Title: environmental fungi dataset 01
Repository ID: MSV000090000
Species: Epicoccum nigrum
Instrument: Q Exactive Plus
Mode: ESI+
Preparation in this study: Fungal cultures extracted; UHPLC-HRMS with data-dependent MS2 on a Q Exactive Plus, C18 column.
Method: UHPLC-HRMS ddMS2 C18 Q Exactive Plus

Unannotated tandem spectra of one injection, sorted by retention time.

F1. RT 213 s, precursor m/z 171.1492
55.055	11
69.071	6
72.045	54
83.086	15
89.072	59
97.008	5
126.955	4
130.008	3
148.018	9
171.149	100

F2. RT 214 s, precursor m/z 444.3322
67.055	5
69.071	9
81.070	4
83.086	2
86.097	100
95.086	9
132.102	46
277.217	5
426.322	14
444.332	56

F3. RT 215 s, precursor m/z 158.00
57.071	2
65.960	2
78.998	14
97.008	50
102.092	3
106.992	28
125.003	100
139.018	4
148.019	3
158.003	2

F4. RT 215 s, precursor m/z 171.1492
55.055	11
69.071	5
72.045	53
83.086	14
89.072	56
97.008	5
126.956	3
144.966	3
148.019	7
171.149	100

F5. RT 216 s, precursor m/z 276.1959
69.071	9
70.029	1
124.040	57
138.055	11
150.055	2
152.071	4
164.070	2
166.086	11
192.102	9
276.196	100

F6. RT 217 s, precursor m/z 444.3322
66.098	10
67.055	7
69.071	11
81.070	8
86.097	100
95.086	12
132.102	57
277.217	12
426.321	31
444.332	58

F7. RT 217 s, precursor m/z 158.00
78.998	16
97.008	49
102.092	3
106.992	30
111.024	2
125.003	100
130.008	2
139.018	4
148.018	3
158.003	3

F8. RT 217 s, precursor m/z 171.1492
55.055	8
69.071	4
72.045	55
83.086	15
89.072	60
97.008	5
126.956	3
144.966	3
148.019	6
171.149	100

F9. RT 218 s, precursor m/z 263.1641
69.071	5
103.909	2
105.987	2
145.102	2
176.083	3
189.091	10
191.107	100
207.102	17
245.154	18
263.163	21

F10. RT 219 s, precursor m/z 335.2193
110.905	2
149.022	1
317.209	13
335.219	100

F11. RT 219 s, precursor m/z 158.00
60.987	1
78.998	14
97.008	50
102.092	2
106.992	28
111.024	2
125.003	100
139.018	5
148.018	3
158.003	2

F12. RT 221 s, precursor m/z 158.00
60.987	1
78.998	13
97.008	47
102.092	2
106.992	27
125.003	100
130.008	2
139.018	4
148.019	3
158.003	2

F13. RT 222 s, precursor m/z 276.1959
65.961	2
69.071	11
124.040	74
138.055	18
150.055	2
152.071	5
164.071	3
166.086	14
192.102	10
276.196	100

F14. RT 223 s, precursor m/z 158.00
78.998	15
97.008	53
102.092	3
106.992	31
120.024	1
125.003	100
130.008	2
139.018	3
148.018	3
158.003	3

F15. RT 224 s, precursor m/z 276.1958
55.055	2
69.071	10
82.029	2
124.040	67
138.055	15
152.071	5
164.071	2
166.086	12
192.102	9
276.196	100

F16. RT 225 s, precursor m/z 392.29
57.071	13
71.086	20
72.090	6
113.133	5
121.029	1
149.023	100
150.027	45
167.034	18
168.038	5
280.163	2

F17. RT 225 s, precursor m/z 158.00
78.998	15
97.008	51
102.092	3
106.992	27
111.024	2
121.008	2
125.003	100
139.018	4
148.019	4
158.003	2

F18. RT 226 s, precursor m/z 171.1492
55.055	13
69.071	3
72.045	63
83.086	17
89.072	65
97.008	5
126.955	4
130.008	3
148.018	7
171.149	100

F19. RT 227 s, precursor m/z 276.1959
69.071	10
82.029	2
124.040	67
138.055	15
150.055	2
152.071	6
164.071	2
166.087	13
192.102	10
276.196	100

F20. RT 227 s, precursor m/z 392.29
57.071	12
71.086	18
72.090	6
113.132	1
121.029	2
149.023	100
150.027	51
167.034	13
168.038	9
280.164	2

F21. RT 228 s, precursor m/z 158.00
65.961	2
78.998	14
97.008	50
102.092	3
106.992	28
111.024	2
125.003	100
139.018	4
148.018	4
158.003	2

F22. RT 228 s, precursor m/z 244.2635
57.071	14
62.061	16
67.023	3
71.086	7
85.102	4
101.996	1
212.078	1
244.264	100

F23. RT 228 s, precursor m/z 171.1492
55.055	11
69.071	5
72.045	62
83.086	15
89.072	66
97.008	5
130.008	5
144.966	4
148.019	7
171.149	100

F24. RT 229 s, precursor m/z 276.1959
69.071	11
70.029	1
111.118	1
124.040	56
138.055	15
152.071	4
164.071	3
166.087	10
192.102	9
276.196	100

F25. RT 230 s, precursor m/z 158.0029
65.963	2
78.998	14
97.008	48
102.092	2
106.992	28
120.024	2
125.003	100
139.018	3
148.019	4
158.003	2

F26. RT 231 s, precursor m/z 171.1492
55.055	13
69.071	5
72.045	57
83.086	16
88.953	3
89.072	62
97.008	6
126.956	4
148.018	8
171.149	100

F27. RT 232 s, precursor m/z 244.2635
57.071	10
62.061	13
71.086	7
85.102	4
244.264	100

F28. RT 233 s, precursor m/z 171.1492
55.055	10
69.071	4
72.045	58
83.086	15
89.072	56
97.008	5
126.956	5
144.966	4
148.018	9
171.149	100

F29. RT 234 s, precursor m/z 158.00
60.987	1
78.998	17
97.008	50
102.092	3
106.992	27
125.003	100
130.008	1
139.018	4
148.019	3
158.003	2

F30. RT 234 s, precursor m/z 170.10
55.935	7
70.959	1
88.969	4
92.050	13
93.058	22
114.972	1
128.951	33
146.962	33
146.982	4
170.097	100
